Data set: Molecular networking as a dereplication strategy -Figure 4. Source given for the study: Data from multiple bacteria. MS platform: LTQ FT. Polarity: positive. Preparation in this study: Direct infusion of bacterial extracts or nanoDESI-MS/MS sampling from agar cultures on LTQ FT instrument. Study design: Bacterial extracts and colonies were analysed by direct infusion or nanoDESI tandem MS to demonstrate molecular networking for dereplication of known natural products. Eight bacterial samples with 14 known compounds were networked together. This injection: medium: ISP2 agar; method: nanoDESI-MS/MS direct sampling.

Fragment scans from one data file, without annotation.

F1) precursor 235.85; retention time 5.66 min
|m/e|relative abundance|
|---|---|
|69.97|49|
|109.05|48|
|109.97|360|
|117.94|840|
|119.02|42|
|123.04|44|
|132.04|47|
|133.02|38|
|137.92|109|
|148.95|148|
|158.93|127|
|162.00|450|
|163.06|88|
|165.07|64|
|165.95|820|
|166.93|103|
|174.96|87|
|176.01|35|
|176.97|65|
|178.98|493|
|180.11|72|
|188.96|81|
|189.94|204|
|191.01|187|
|192.08|120|
|193.07|52|
|194.93|34|
|199.93|33|
|207.01|577|
|208.04|95|
|208.96|37|
|217.00|999|
|218.04|400|
|218.99|84|
|225.92|31|
|226.75|74|

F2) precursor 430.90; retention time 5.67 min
|m/e|relative abundance|
|---|---|
|140.00|92|
|186.94|115|
|204.90|437|
|214.96|312|
|250.09|100|
|250.83|447|
|251.76|85|
|267.98|189|
|270.87|62|
|311.20|85|
|313.16|80|
|315.94|67|
|339.87|314|
|340.54|184|
|341.10|112|
|342.00|78|
|348.22|409|
|349.02|511|
|350.01|137|
|358.72|159|
|362.76|84|
|370.83|76|
|376.78|752|
|377.31|127|
|377.84|143|
|384.04|78|
|384.94|93|
|387.00|62|
|394.12|77|
|394.84|875|
|396.00|182|
|400.01|333|
|412.09|457|
|412.92|999|
|413.92|167|
|420.95|218|

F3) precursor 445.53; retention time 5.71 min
|m/e|relative abundance|
|---|---|
|265.01|73|
|313.97|30|
|338.74|35|
|353.77|32|
|354.40|999|
|355.11|250|
|355.90|34|
|362.83|32|
|398.77|241|
|426.11|76|
|427.10|105|
|428.14|106|
|428.94|222|

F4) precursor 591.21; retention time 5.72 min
|m/e|relative abundance|
|---|---|
|247.95|149|
|249.03|96|
|267.09|136|
|307.90|81|
|309.11|109|
|335.19|175|
|337.92|87|
|365.12|150|
|411.10|173|
|418.90|202|
|423.05|91|
|424.07|142|
|428.08|174|
|429.12|155|
|430.30|84|
|445.01|123|
|458.18|99|
|461.09|153|
|470.80|169|
|475.23|95|
|477.20|91|
|483.84|377|
|500.09|164|
|500.95|112|
|502.04|86|
|529.92|286|
|531.05|286|
|532.08|110|
|544.06|427|
|545.01|202|
|546.09|112|
|547.08|126|
|572.19|680|
|573.14|999|
|574.08|240|
|581.65|84|

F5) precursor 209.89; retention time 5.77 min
|m/e|relative abundance|
|---|---|
|70.06|68|
|84.08|210|
|93.01|49|
|95.01|65|
|96.03|622|
|110.85|50|
|123.07|197|
|124.93|283|
|126.11|60|
|135.04|60|
|136.11|58|
|136.93|85|
|138.01|65|
|139.00|121|
|148.93|196|
|150.00|72|
|151.03|179|
|152.97|133|
|154.04|58|
|162.95|214|
|164.02|156|
|165.04|145|
|165.94|251|
|166.94|196|
|167.87|104|
|169.10|59|
|173.06|240|
|179.86|53|
|181.00|899|
|182.00|101|
|185.69|57|
|190.98|999|
|191.98|739|
|193.00|157|
|194.03|82|
|197.09|66|

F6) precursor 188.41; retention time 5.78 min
|m/e|relative abundance|
|---|---|
|111.96|280|
|128.94|739|
|130.05|76|
|142.98|45|
|153.97|121|
|170.03|223|
|170.97|251|
|171.98|999|

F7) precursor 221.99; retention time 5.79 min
|m/e|relative abundance|
|---|---|
|91.04|42|
|103.97|403|
|133.96|43|
|135.03|70|
|149.99|37|
|151.04|50|
|153.05|42|
|161.03|41|
|162.98|87|
|163.99|43|
|165.13|102|
|174.95|586|
|176.00|229|
|176.96|78|
|178.03|182|
|178.93|45|
|180.95|89|
|185.06|43|
|185.92|35|
|192.03|58|
|193.02|179|
|194.02|66|
|203.01|999|
|203.97|402|
|205.10|96|
|211.88|40|
|212.67|114|

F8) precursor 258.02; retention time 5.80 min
|m/e|relative abundance|
|---|---|
|103.98|370|
|139.96|999|
|140.95|52|
|213.01|49|
|214.14|70|
|238.99|92|
|240.05|106|
|241.11|64|

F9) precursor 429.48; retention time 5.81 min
|m/e|relative abundance|
|---|---|
|127.00|130|
|187.00|276|
|205.06|779|
|214.86|322|
|249.05|118|
|250.71|440|
|268.01|226|
|270.97|72|
|288.84|70|
|299.05|137|
|313.13|80|
|314.09|100|
|331.02|67|
|339.00|131|
|339.59|260|
|340.18|111|
|340.90|205|
|348.26|75|
|348.82|857|
|353.94|115|
|358.45|205|
|358.95|158|
|362.07|119|
|368.06|136|
|368.95|74|
|376.83|999|
|382.03|227|
|383.03|262|
|386.18|91|
|394.73|845|
|399.63|117|
|410.11|366|
|411.09|765|
|412.26|516|
|413.02|282|
|420.87|201|

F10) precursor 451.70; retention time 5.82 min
|m/e|relative abundance|
|---|---|
|271.06|39|
|281.33|33|
|289.07|51|
|322.88|57|
|331.05|36|
|333.67|31|
|337.04|42|
|355.05|33|
|360.00|53|
|360.99|85|
|361.98|999|
|365.11|38|
|366.15|34|
|369.62|32|
|376.01|31|
|382.95|108|
|390.11|35|
|390.67|41|
|391.88|52|
|404.90|195|
|406.08|54|
|407.05|81|
|414.22|84|
|416.31|39|
|432.09|210|
|433.07|190|
|434.10|185|
|435.15|33|
|437.36|38|

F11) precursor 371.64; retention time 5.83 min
|m/e|relative abundance|
|---|---|
|117.96|209|
|190.94|102|
|191.97|63|
|240.95|31|
|254.02|999|
|255.02|157|
|256.93|36|
|280.98|980|
|281.66|251|
|324.99|59|
|341.94|32|
|352.12|74|
|353.01|94|
|354.07|158|
|354.96|243|
|362.95|49|

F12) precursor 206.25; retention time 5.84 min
|m/e|relative abundance|
|---|---|
|129.93|78|
|135.00|56|
|137.02|43|
|149.19|35|
|158.99|41|
|160.98|37|
|161.95|56|
|186.99|232|
|187.92|999|
|188.97|187|
